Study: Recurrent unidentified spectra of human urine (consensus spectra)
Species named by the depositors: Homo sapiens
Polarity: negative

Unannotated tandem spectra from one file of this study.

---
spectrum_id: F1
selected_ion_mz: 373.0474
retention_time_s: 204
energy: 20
productMz: [206.9968]
h: [999]

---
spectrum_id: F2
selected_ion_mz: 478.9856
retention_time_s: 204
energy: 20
productMz: [227.9973,478.9841]
h: [999,111]

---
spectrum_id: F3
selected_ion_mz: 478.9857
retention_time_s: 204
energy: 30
productMz: [148.0403,227.9973]
h: [32,999]

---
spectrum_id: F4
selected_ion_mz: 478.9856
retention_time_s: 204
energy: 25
productMz: [227.9973]
h: [999]

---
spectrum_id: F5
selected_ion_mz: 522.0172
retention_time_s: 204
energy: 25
productMz: [96.9589,225.0507,253.0458,254.0492,271.0564,272.0597,303.0285,424.0484,424.7139,425.0515]
h: [572,94,999,83,826,70,180,888,104,108]

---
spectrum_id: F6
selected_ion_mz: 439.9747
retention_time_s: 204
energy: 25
productMz: [109.0294,188.9864,227.9974]
h: [23,999,601]

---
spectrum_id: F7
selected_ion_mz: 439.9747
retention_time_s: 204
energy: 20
productMz: [188.9863,227.9974,439.9732]
h: [999,585,86]

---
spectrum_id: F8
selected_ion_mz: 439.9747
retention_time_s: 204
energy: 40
productMz: [79.9573,80.9651,109.0294,148.0404,188.9864,227.9974]
h: [106,39,454,213,999,615]

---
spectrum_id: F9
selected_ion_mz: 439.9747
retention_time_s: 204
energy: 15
productMz: [188.9863,227.9974,439.9731]
h: [999,565,521]

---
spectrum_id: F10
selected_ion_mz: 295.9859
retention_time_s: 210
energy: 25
productMz: [79.9572,148.0403,227.9973]
h: [27,94,999]

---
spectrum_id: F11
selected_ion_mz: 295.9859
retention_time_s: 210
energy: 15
productMz: [227.9973]
h: [999]

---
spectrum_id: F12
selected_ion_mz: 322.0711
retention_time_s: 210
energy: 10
productMz: [152.9958,322.0700]
h: [9,999]

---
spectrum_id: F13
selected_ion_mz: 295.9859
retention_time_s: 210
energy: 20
productMz: [227.9973]
h: [999]

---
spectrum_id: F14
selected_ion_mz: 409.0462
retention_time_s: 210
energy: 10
productMz: [188.9863,233.0126,329.0881,352.0587,409.0449]
h: [29,245,23,9,999]

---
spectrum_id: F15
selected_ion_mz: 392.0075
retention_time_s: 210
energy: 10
productMz: [227.9973,311.9966,327.9917,392.0060]
h: [999,23,29,515]

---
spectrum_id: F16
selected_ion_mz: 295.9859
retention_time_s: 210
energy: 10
productMz: [227.9973,278.0865,295.9839]
h: [999,28,57]

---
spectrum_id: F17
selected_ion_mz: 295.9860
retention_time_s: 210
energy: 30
productMz: [79.9572,80.9651,146.0247,148.0403,227.9974]
h: [84,40,25,345,999]

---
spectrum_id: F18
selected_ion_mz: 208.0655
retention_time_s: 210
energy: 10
productMz: [208.0007,208.0649]
h: [29,999]

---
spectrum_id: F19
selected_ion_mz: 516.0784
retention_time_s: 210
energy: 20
productMz: [96.9589,285.0720,382.0885,400.0990,401.1022,418.1096,419.1129]
h: [519,47,26,430,54,999,139]

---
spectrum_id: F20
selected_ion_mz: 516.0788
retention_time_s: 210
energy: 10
productMz: [96.9593,400.0991,418.1100,419.1133,516.0775]
h: [149,21,999,132,383]

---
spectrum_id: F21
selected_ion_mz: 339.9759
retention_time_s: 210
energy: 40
productMz: [79.9572,80.9651,124.0073,146.0247,147.0325,148.0403,164.0352,164.9176,227.9973,249.9793]
h: [269,83,107,961,850,999,56,83,782,146]

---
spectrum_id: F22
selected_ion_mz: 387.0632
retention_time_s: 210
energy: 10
productMz: [188.9863,197.0680]
h: [999,36]

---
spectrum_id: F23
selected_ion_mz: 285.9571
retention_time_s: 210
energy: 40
productMz: [79.9572,80.9650,124.0073,125.0467,146.0247,148.0403,183.0774,206.0482,222.0087,227.9973]
h: [215,71,57,68,41,999,22,23,28,376]

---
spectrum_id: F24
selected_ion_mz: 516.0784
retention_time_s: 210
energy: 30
productMz: [96.9589,128.0342,132.0290,155.0451,182.0448,243.0614,284.0880,285.0721,400.0990,418.1097]
h: [999,131,70,177,149,136,81,200,489,172]

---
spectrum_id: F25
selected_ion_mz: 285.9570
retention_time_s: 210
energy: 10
productMz: [227.9973,239.0787,240.0826,240.9444,267.9600,285.9562]
h: [999,43,28,23,46,348]

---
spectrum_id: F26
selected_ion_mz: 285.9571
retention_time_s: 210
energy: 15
productMz: [125.0467,227.9973,239.0786,250.0392,267.9601,285.9566]
h: [23,999,20,33,28,51]

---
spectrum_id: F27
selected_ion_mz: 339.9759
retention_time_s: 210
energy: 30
productMz: [79.9572,124.0073,146.0247,147.0325,148.0403,186.0173,227.9973,249.9794,272.9390,276.0550]
h: [56,38,372,216,148,39,999,505,30,34]

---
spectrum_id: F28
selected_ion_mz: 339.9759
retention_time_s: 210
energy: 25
productMz: [113.0243,146.0247,147.0325,148.0403,186.0172,227.9973,249.9794,272.9390,276.0548]
h: [36,167,78,41,20,999,716,47,50]

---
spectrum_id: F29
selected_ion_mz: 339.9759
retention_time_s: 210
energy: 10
productMz: [227.9973,249.9793,272.9390,276.0550,339.9750]
h: [719,999,52,41,406]

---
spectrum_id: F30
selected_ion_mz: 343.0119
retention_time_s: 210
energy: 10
productMz: [188.9863,210.9682,343.0111]
h: [999,56,498]

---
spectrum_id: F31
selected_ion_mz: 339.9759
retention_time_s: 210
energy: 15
productMz: [113.0243,227.9974,249.9794,272.9391,276.0550,339.9758]
h: [37,911,999,55,59,46]

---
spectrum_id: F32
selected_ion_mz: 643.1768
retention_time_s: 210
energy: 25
productMz: [96.9585,216.9079,224.0222]
h: [999,26,26]

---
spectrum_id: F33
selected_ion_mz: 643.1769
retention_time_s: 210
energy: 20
productMz: [96.9585,216.9079,224.0219]
h: [999,25,28]

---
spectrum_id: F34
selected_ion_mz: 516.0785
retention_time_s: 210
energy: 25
productMz: [96.9589,155.0450,182.0448,243.0614,285.0721,382.0885,400.0990,401.1023,418.1097,419.1130]
h: [999,117,78,104,193,71,874,118,713,98]

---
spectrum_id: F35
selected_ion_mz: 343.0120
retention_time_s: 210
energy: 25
productMz: [109.0294,167.0462,188.9863,210.9682]
h: [42,41,999,35]

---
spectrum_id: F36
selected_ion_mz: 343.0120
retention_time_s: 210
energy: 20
productMz: [113.0243,167.0462,188.9864,210.9683]
h: [21,41,999,38]

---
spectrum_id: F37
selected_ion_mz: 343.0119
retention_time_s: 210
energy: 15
productMz: [167.0462,188.9864,210.9683,343.0108]
h: [27,999,54,68]

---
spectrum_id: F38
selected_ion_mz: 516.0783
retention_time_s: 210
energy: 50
productMz: [96.0078,96.9588,115.0024,127.0501,128.0341,132.0290,138.0548,155.0450,199.0714,207.0400]
h: [62,999,60,234,150,65,50,85,74,57]

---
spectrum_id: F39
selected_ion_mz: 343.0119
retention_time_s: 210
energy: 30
productMz: [79.9572,109.0294,167.0462,188.9863,210.9682,243.0245]
h: [35,138,32,999,21,23]

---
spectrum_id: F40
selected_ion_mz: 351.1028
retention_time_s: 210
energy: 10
productMz: [252.8426,351.1019]
h: [6,999]

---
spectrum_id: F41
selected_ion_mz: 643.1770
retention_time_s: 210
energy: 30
productMz: [96.9586,124.0059]
h: [999,21]

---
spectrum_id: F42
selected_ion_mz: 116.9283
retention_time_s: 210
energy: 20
productMz: [59.0135,73.0291,99.9255,116.9282]
h: [11,84,101,999]

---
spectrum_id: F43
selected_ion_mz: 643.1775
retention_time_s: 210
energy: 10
productMz: [96.9590,643.1762]
h: [999,205]

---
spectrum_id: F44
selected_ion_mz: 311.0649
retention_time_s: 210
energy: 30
productMz: [112.9855,150.0308,165.0417,174.9561,179.0574,192.0289,197.0679,207.0524,219.9929,227.9958]
h: [34,64,80,36,53,114,25,999,30,27]

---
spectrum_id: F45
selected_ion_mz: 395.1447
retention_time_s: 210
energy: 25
productMz: [197.0680,223.0038,227.9972,301.9653,327.0261]
h: [999,32,31,38,20]

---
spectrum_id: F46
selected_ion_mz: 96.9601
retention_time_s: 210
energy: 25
productMz: [78.9589,79.9572,96.9600]
h: [197,75,999]

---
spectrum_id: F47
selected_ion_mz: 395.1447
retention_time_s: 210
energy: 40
productMz: [154.0495,169.0730,193.9442,197.0680,223.0037]
h: [94,80,26,999,61]

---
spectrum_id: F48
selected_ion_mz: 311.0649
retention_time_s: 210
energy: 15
productMz: [112.9854,165.0417,174.9560,197.0680,207.0524,243.1351,247.9879,251.0423,264.9668,311.0634]
h: [72,44,51,28,999,44,23,122,20,68]

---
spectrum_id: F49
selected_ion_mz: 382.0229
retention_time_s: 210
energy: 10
productMz: [227.9973,301.9791,302.0417,382.0220]
h: [685,15,43,999]

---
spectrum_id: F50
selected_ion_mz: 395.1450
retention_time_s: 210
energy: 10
productMz: [197.0680,327.0262,395.1457]
h: [999,51,38]

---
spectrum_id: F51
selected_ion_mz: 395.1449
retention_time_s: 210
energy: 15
productMz: [197.0680,227.9973,327.0260]
h: [999,23,40]

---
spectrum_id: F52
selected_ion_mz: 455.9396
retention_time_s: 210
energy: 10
productMz: [188.9863,227.9973,243.9922,280.0596,375.9807,410.0410,455.9383]
h: [95,63,14,6,27,21,999]

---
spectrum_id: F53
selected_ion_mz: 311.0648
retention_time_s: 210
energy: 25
productMz: [112.9855,150.0309,165.0418,174.9561,179.0574,192.0289,207.0524,220.9768,243.1353,247.9879]
h: [27,24,71,34,22,33,999,26,27,26]

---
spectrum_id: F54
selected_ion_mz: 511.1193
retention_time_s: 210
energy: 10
productMz: [188.9861,358.1258,390.0981,511.1177]
h: [25,14,38,999]

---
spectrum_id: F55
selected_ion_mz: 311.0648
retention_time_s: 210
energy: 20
productMz: [112.9854,165.0417,174.9561,207.0523,243.1351,247.9879,251.0423]
h: [27,56,37,999,34,31,33]

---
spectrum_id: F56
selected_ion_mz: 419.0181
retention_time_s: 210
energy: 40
productMz: [79.9572,80.9651,109.0292,146.0246,148.0403,164.9868,188.9864,197.0680,227.9973,229.0005]
h: [124,55,39,45,455,27,52,33,999,21]

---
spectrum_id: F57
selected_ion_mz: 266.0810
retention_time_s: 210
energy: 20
productMz: [79.9571,146.0247,147.0323,186.0229,191.0113,198.0770,208.0650,220.0065,220.9658,266.0801]
h: [15,19,20,12,23,38,13,15,19,999]

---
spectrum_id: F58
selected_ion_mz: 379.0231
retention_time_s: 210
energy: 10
productMz: [188.9862,379.0222]
h: [999,226]

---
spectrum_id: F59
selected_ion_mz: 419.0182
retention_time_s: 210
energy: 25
productMz: [188.9862,197.0679,227.9973]
h: [71,21,999]

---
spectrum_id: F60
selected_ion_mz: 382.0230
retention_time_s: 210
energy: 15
productMz: [227.9973,302.0414,382.0220]
h: [999,53,219]
